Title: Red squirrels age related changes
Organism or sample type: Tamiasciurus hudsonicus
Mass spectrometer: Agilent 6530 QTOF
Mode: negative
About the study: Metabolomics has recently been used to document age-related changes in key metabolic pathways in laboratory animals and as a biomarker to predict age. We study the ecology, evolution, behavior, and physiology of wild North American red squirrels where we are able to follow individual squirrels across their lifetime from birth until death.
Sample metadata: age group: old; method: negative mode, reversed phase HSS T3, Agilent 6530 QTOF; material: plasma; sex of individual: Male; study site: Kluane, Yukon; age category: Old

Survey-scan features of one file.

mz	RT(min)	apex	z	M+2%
516.286	22.04	1.3e4	1	39
500.279	22.06	7.5e4	1	6
524.278	22.07	1.5e4	1	-
100.934	22.09	2.5e4	1	-
313.238	22.09	8.1e4	1	3
632.318	22.11	2.8e4	1	8
377.272	22.11	1.4e4	-	-
554.303	22.12	8.3e4	1	35
564.332	22.13	1.1e6	1	6
367.247	22.13	1.4e4	1	-
955.710	22.14	1.7e4	1	49
299.260	22.14	5.3e5	1	2
818.593	22.14	5.1e4	1	14
335.235	22.15	1.5e4	1	35
842.592	22.15	1.3e4	1	17
476.280	22.16	1.0e6	1	4
588.332	22.16	2.5e5	1	-
612.330	22.16	1.5e4	1	-
500.280	22.17	3.1e5	1	5
995.612	22.17	5.9e4	1	16
524.279	22.18	6.1e4	1	6
971.612	22.19	2.7e4	1	16
540.333	22.19	3.8e5	1	5
530.302	22.20	3.4e4	1	35
452.279	22.20	2.1e4	-	-
552.331	22.21	1.4e4	1	-
632.318	22.23	1.8e4	1	-
116.928	22.25	1.2e4	1	7
590.346	22.26	7.0e4	1	6
130.944	22.26	3.3e4	1	4
100.934	22.26	2.4e4	1	-
363.254	22.26	1.5e4	1	-
608.319	22.28	2.6e4	1	7
577.375	22.28	1.4e4	-	-
530.303	22.29	8.6e4	1	36
297.244	22.29	7.2e4	1	-
540.332	22.30	1.2e6	1	6
540.534	22.30	8.2e4	-	-
400.213	22.32	2.0e4	1	4
480.309	22.32	1.4e4	1	7
452.279	22.33	1.8e5	1	4
299.203	22.33	3.6e4	1	3
794.537	22.33	1.8e4	1	15
947.612	22.33	1.6e4	1	-
478.294	22.34	7.9e4	1	-
590.348	22.37	3.4e5	1	6
502.294	22.37	5.9e4	1	6
580.318	22.37	3.7e4	1	35
658.334	22.37	1.5e4	1	12
614.347	22.39	5.1e4	1	8
526.294	22.40	2.2e4	1	-
451.308	22.40	1.6e4	-	-
634.335	22.41	2.6e4	1	-
556.320	22.42	7.7e4	1	35
566.348	22.43	9.5e5	1	6
478.296	22.44	6.0e5	1	4
385.239	22.45	1.7e4	1	-
546.285	22.45	1.4e4	1	-
592.362	22.47	1.5e4	-	-
271.228	22.48	3.1e4	1	-
593.275	22.48	1.5e4	1	8
227.202	22.49	5.4e4	1	-
312.172	22.49	1.3e4	-	-
616.363	22.50	2.0e4	1	10
295.189	22.50	1.5e4	1	-
554.348	22.52	3.5e5	1	7
544.318	22.52	4.5e4	1	36
389.247	22.52	4.5e4	1	-
399.276	22.52	4.4e4	1	4
622.335	22.52	2.2e4	1	-
341.270	22.53	5.4e4	1	3
466.295	22.53	1.8e4	-	-
391.287	22.54	4.0e4	1	10
403.310	22.54	1.6e4	1	34
413.338	22.54	1.3e4	1	-
592.363	22.55	2.1e5	1	7
582.334	22.55	2.8e4	1	39
526.352	22.55	2.6e4	1	-
660.351	22.55	1.3e4	1	-
504.309	22.56	3.7e4	1	7
824.582	22.57	3.7e4	1	15
277.218	22.58	1.1e6	1	2
311.169	22.58	6.3e4	-	-
638.364	22.58	3.4e4	1	-
130.944	22.58	3.2e4	-	-
377.142	22.58	3.2e4	1	11
313.192	22.58	2.7e4	1	29
396.117	22.58	1.8e4	1	34
335.176	22.58	1.5e4	1	36
645.410	22.58	1.3e4	1	-
345.205	22.59	8.3e4	1	-
577.424	22.59	6.6e4	1	8
609.491	22.59	2.4e4	1	18
623.507	22.59	1.8e4	1	18
682.390	22.59	1.5e4	1	19
800.581	22.59	8.1e4	1	13
889.586	22.59	2.7e4	1	52
558.334	22.61	5.7e4	-	-
636.351	22.61	2.3e4	1	-
480.310	22.62	6.2e4	1	6
413.306	22.63	2.4e4	1	-
552.368	22.64	5.2e4	1	8
593.275	22.64	1.2e4	1	-
253.217	22.65	5.1e4	1	-
301.218	22.67	5.9e4	1	3
417.301	22.67	3.0e4	1	9
824.582	22.67	2.5e4	1	16
369.208	22.67	2.3e4	1	-
560.332	22.67	2.2e4	-	-
647.508	22.68	2.5e4	1	16
633.493	22.68	2.0e4	1	-
559.338	22.68	1.7e4	-	-
568.364	22.69	8.2e5	1	6
480.311	22.70	6.4e5	1	5
241.217	22.71	1.7e4	1	-
327.234	22.73	1.3e5	1	3
826.599	22.74	3.1e4	1	-
629.456	22.74	1.8e4	1	13
303.234	22.74	6.7e5	1	3
371.221	22.74	4.2e4	1	4
605.456	22.74	3.3e4	1	14
635.515	22.74	2.1e4	1	-
401.291	22.74	1.7e4	1	-
802.598	22.75	4.0e4	1	14
339.209	22.75	3.9e4	1	36
393.264	22.75	2.5e4	1	-
279.234	22.76	1.9e6	1	2
315.210	22.76	1.1e5	1	33
347.221	22.76	1.1e5	1	3
311.169	22.76	9.6e4	1	6
581.456	22.76	6.8e4	1	10
398.133	22.76	5.4e4	1	36
611.508	22.76	4.1e4	1	17
642.397	22.76	4.1e4	1	20
387.254	22.76	4.0e4	1	5
625.524	22.76	3.3e4	1	15
325.238	22.76	3.0e4	1	-
367.245	22.76	2.6e4	-	-
594.378	22.76	2.5e4	1	13
686.422	22.76	2.2e4	1	21
337.192	22.76	2.1e4	1	-
116.928	22.76	1.9e4	-	-
559.473	22.76	1.8e4	1	10
895.632	22.76	1.5e4	1	61
452.187	22.76	1.3e4	1	11
828.610	22.76	1.3e4	1	-
379.159	22.77	3.8e4	1	10
649.444	22.77	1.7e4	-	-
506.326	22.77	1.3e4	1	-
267.233	22.81	2.2e4	1	-
464.315	22.83	6.0e4	1	6
369.296	22.83	1.3e4	1	-
377.273	22.84	4.7e4	1	-
445.333	22.84	1.7e4	1	10
582.380	22.84	1.1e5	1	6
391.289	22.84	7.3e4	1	-
572.350	22.84	1.8e4	1	37
323.221	22.88	5.7e4	1	-
466.330	22.88	4.5e4	1	5
601.519	22.88	3.7e4	1	14
594.396	22.88	3.4e4	1	-
533.455	22.88	3.1e4	1	8
638.423	22.88	2.5e4	1	18
313.189	22.88	1.8e4	1	29
554.383	22.88	1.3e4	1	8
587.508	22.88	1.3e4	1	-
428.188	22.88	1.3e4	1	15
255.233	22.89	4.5e5	1	2
305.249	22.89	1.6e5	1	3
374.133	22.89	4.9e4	1	34
355.158	22.89	3.3e4	1	11
301.238	22.89	2.9e4	1	-
373.236	22.89	1.7e4	-	-
341.225	22.89	1.6e4	1	33
391.207	22.89	1.2e4	-	-
329.249	22.89	5.7e4	1	3
281.249	22.96	1.4e6	1	2
349.236	22.96	1.0e5	1	3
317.225	22.96	9.5e4	1	33
400.148	22.96	7.9e4	1	38
585.486	22.96	7.4e4	1	8
130.944	22.96	6.1e4	1	-
381.174	22.96	5.4e4	1	9
627.539	22.96	4.8e4	1	14
381.258	22.96	4.7e4	1	35
646.428	22.96	4.4e4	1	21
100.934	22.96	4.3e4	-	-
327.255	22.96	3.7e4	1	-
653.473	22.96	2.8e4	1	-
339.207	22.96	2.7e4	1	33
563.504	22.96	2.5e4	1	-
417.223	22.96	1.8e4	1	-
522.286	22.96	1.4e4	1	-
889.723	22.96	1.3e4	1	19
690.454	22.97	3.1e4	1	17
901.677	22.97	1.4e4	1	53
659.548	22.98	1.3e4	1	40
596.394	22.99	3.8e4	1	7
331.264	23.00	2.3e4	1	4
454.203	23.00	1.6e4	1	-
269.248	23.05	2.8e4	1	-
307.265	23.07	8.6e4	1	3
295.264	23.13	1.3e4	1	-
144.923	23.19	1.8e4	-	-
293.179	23.20	2.0e4	1	7
421.226	23.21	1.5e4	1	-
283.265	23.22	3.1e5	1	2
694.486	23.22	6.9e4	1	17
456.219	23.22	2.7e4	1	10
329.269	23.22	1.2e4	1	5
412.192	23.22	1.2e4	-	-
319.241	23.23	1.6e4	1	49
383.190	23.24	4.0e4	1	9
351.252	23.24	3.5e4	1	-
402.164	23.24	2.6e4	1	40
650.459	23.24	2.6e4	1	19
589.518	23.24	1.8e4	1	-
309.280	23.31	8.2e4	1	-
624.425	23.31	2.6e4	1	9
482.234	23.31	1.3e4	1	14
595.289	23.53	1.5e4	1	8
619.289	23.54	1.6e4	1	9
325.184	23.63	4.4e4	1	8
311.295	23.67	5.6e4	1	3
484.250	23.67	1.6e4	1	11
719.534	23.68	2.0e4	1	14
652.456	23.71	1.7e4	1	8
745.551	23.76	4.1e4	1	12
822.531	23.79	2.8e4	1	17
733.550	23.86	3.8e4	1	11
421.227	23.91	1.3e4	1	10
848.546	23.94	2.9e4	1	15
774.530	23.94	1.5e4	1	17
824.547	23.99	1.9e5	1	14
892.533	23.99	2.4e4	1	17
814.517	24.00	2.2e4	1	48
217.952	24.03	2.1e4	1	7
815.554	24.08	2.5e4	1	15
659.514	24.08	1.5e4	1	10
747.568	24.10	3.0e5	1	11
737.538	24.10	3.1e4	1	40
874.560	24.12	1.5e4	1	16
918.548	24.15	1.5e4	1	16
840.533	24.15	1.2e4	1	47
850.562	24.16	1.3e5	1	14
788.545	24.18	1.5e4	1	-
762.510	24.19	2.8e4	1	15
339.327	24.20	1.3e5	1	3
407.314	24.20	2.2e4	1	5
800.546	24.21	2.1e5	1	12
738.508	24.22	1.3e5	1	12
712.492	24.22	3.5e4	1	11
790.519	24.23	1.4e4	1	-
217.952	24.28	1.6e4	1	7
894.548	24.30	1.6e4	1	16
749.581	24.31	1.4e4	1	13
850.562	24.35	9.5e4	1	-
762.510	24.35	3.8e4	1	-
876.576	24.36	1.5e4	1	18
852.574	24.38	2.6e4	1	14
816.534	24.40	2.1e4	1	45
826.563	24.40	3.5e5	1	14
738.510	24.43	1.6e5	1	12
746.514	24.44	5.9e4	1	14
734.514	24.45	5.1e4	1	11
802.563	24.46	4.3e5	1	13
714.510	24.47	2.6e5	1	10
788.525	24.48	5.9e4	1	16
792.533	24.48	2.2e4	1	43
582.512	24.49	6.3e4	1	8
696.498	24.49	2.7e4	1	14
852.578	24.54	1.5e5	1	15
842.548	24.54	1.3e4	1	46
764.525	24.57	1.2e5	1	13
828.579	24.60	2.4e5	1	14
740.526	24.60	2.9e5	1	11
896.564	24.63	1.4e4	1	15
746.514	24.68	6.5e4	1	-
514.276	24.68	6.1e4	1	11
100.934	24.68	5.8e4	1	7
775.597	24.68	4.1e4	-	-
776.580	24.68	2.4e4	-	-
687.545	24.68	1.4e4	1	14
740.525	24.69	2.0e5	1	12
325.185	24.69	1.0e5	1	6
852.577	24.69	3.6e4	1	-
112.986	24.70	7.9e4	1	1
728.525	24.70	4.3e4	1	11
144.923	24.70	3.0e4	1	21
465.305	24.70	2.9e4	1	10
818.551	24.70	1.8e4	1	-
810.564	24.70	1.7e4	1	-
657.474	24.70	1.7e4	1	13
485.274	24.70	1.5e4	1	24
764.525	24.70	1.1e5	1	-
710.514	24.70	8.4e4	1	19
878.592	24.70	3.6e4	1	17
722.515	24.71	5.3e5	1	-
790.534	24.71	5.0e4	1	20
130.944	24.72	6.3e4	1	-
584.526	24.72	4.8e4	1	9
752.525	24.72	4.2e4	1	17
840.576	24.72	4.1e4	1	19
772.530	24.74	4.2e4	1	18
778.559	24.74	2.2e4	1	15
854.592	24.77	4.5e4	1	-
816.577	24.78	4.5e4	1	-
766.538	24.79	2.4e4	1	19
728.524	24.80	1.9e4	1	13
698.513	24.80	1.6e4	1	-
828.579	24.82	2.5e5	1	14
740.526	24.83	2.0e5	1	11
724.529	24.87	2.2e4	1	13
748.530	24.88	9.1e4	1	13
804.578	24.90	2.0e5	1	12
774.544	24.90	2.8e4	1	14
716.523	24.90	2.7e4	1	12
794.548	24.90	1.7e4	1	42
435.346	24.92	1.9e4	1	4
872.564	24.92	1.5e4	1	17
367.358	24.93	6.3e4	1	4
838.597	24.98	2.7e4	1	16
878.593	24.99	7.6e4	1	18
790.541	25.02	4.7e4	1	16
750.545	25.03	4.0e4	1	13
748.530	25.05	1.3e4	1	-
844.565	25.05	1.5e4	1	45
854.594	25.06	3.0e5	1	15
726.544	25.06	3.1e4	1	13
766.541	25.11	5.9e5	1	12
738.544	25.12	1.4e4	1	18
830.594	25.15	2.4e5	-	-
832.599	25.15	3.2e4	-	-
742.542	25.16	7.8e5	1	11
831.597	25.17	1.2e5	-	-
820.565	25.18	1.6e4	1	45
724.530	25.19	1.7e5	1	12
880.608	25.24	1.3e4	1	-
898.580	25.24	1.3e4	1	17
173.928	25.26	1.3e4	-	-
217.952	25.30	1.5e4	1	8
814.598	25.34	1.5e4	1	16
726.545	25.36	6.5e4	1	11
868.607	25.37	1.4e4	1	20
774.545	25.39	3.3e4	1	-
803.629	25.42	2.2e4	1	-
844.607	25.44	1.5e4	1	-
880.608	25.45	1.6e4	1	19
856.609	25.48	1.1e5	1	16
924.595	25.49	1.3e4	1	-
750.546	25.50	1.8e5	1	14
768.555	25.50	1.4e4	1	14
806.593	25.54	1.5e4	1	16
776.562	25.56	4.1e4	1	14
339.200	25.57	1.4e4	1	8
726.545	25.58	2.8e4	1	14
844.605	25.60	2.6e4	1	-
840.614	25.66	2.7e4	1	18
752.562	25.71	1.5e5	1	11
832.608	25.73	1.1e5	1	14
744.555	25.75	2.5e4	1	12
816.612	25.75	1.3e4	1	17
900.594	25.75	1.4e4	1	19
728.560	25.76	7.3e4	1	12
395.390	25.93	1.4e4	1	6
858.624	26.00	3.4e4	1	17
882.624	26.02	1.3e4	1	19
628.544	26.18	1.5e4	1	37
831.661	26.49	2.0e4	1	15
857.676	26.63	1.3e4	1	20
770.562	26.72	1.3e4	1	23
